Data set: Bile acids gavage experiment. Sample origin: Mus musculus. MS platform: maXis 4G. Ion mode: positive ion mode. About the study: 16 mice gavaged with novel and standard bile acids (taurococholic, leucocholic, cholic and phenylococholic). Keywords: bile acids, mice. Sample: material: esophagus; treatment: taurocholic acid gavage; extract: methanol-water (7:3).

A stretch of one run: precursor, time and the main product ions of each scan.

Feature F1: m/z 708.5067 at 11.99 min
607.3932 1.00; 551.3292 0.98
495.2675 0.56; 663.4545 0.54
608.3988 0.42; 664.4635 0.37
552.3340 0.18; 496.2707 0.18
609.3990 0.12; 665.4665 0.08
439.2059 0.07

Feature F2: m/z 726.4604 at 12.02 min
685.4376 1.00; 686.4411 0.44
687.4440 0.10

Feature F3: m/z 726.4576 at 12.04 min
685.4361 1.00; 686.4409 0.46
687.4449 0.10

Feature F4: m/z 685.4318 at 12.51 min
685.4335 1.00; 615.4913 0.09
616.4930 0.05; 142.9386 0.05
381.1848 0.05; 367.2062 0.04
123.0481 0.04; 493.2697 0.04
279.1060 0.04; 397.1798 0.04
616.5300 0.04; 221.1052 0.04
323.1371 0.04; 683.6205 0.04
199.9918 0.03; 334.1725 0.03
681.4853 0.03; 298.0263 0.03
291.1305 0.03; 417.1527 0.03
461.3164 0.03; 257.0747 0.03
281.1232 0.03; 165.0911 0.03
253.0979 0.03; 683.5630 0.03
325.1577 0.03; 133.0877 0.03

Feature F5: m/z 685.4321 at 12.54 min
685.4337 1.00; 615.5019 0.14
197.0768 0.09; 195.1009 0.08
135.0011 0.06; 237.1264 0.06
309.1689 0.05; 295.1397 0.05
165.1243 0.05; 281.1320 0.05
616.4946 0.05; 260.0716 0.05
253.1068 0.04; 413.1994 0.04
162.0468 0.04; 277.1022 0.04
198.9911 0.04; 223.0955 0.04
273.1475 0.04; 460.4225 0.04
232.0724 0.04; 683.5935 0.03
160.0413 0.03; 266.1131 0.03
277.0399 0.03; 325.1548 0.03
131.9851 0.03; 307.1471 0.03

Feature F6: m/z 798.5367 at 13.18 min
184.0729 1.00; 164.0095 0.13
146.9849 0.09; 755.5005 0.09
657.5202 0.08; 307.3008 0.07
653.5498 0.07; 798.5278 0.07
281.1307 0.07; 796.5201 0.07
658.5072 0.06; 309.1586 0.05
794.5849 0.05; 441.2527 0.05
282.1379 0.05; 185.0785 0.04
696.2420 0.04; 109.1051 0.04
133.0944 0.04

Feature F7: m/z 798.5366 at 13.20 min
184.0749 1.00; 164.0077 0.16
146.9805 0.09; 755.5069 0.07
757.4999 0.06; 796.5960 0.06
147.1065 0.06; 756.4934 0.05
622.4985 0.05; 657.5317 0.05
180.0745 0.05; 227.1273 0.05
368.2062 0.05; 184.0279 0.04
482.3278 0.04; 234.9228 0.04
186.1241 0.04

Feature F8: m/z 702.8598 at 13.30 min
226.9509 1.00; 362.9242 0.17
158.9682 0.12; 430.9063 0.08
294.9379 0.07

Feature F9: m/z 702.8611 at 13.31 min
226.9503 1.00; 362.9291 0.18
158.9662 0.13; 430.9141 0.08
90.9817 0.08; 294.9374 0.06
227.9514 0.04

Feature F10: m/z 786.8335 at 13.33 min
184.0752 1.00; 378.9160 0.16
185.0742 0.11; 310.9253 0.07
226.9497 0.07; 186.0797 0.07
200.9547 0.05; 158.9667 0.05
446.9019 0.05
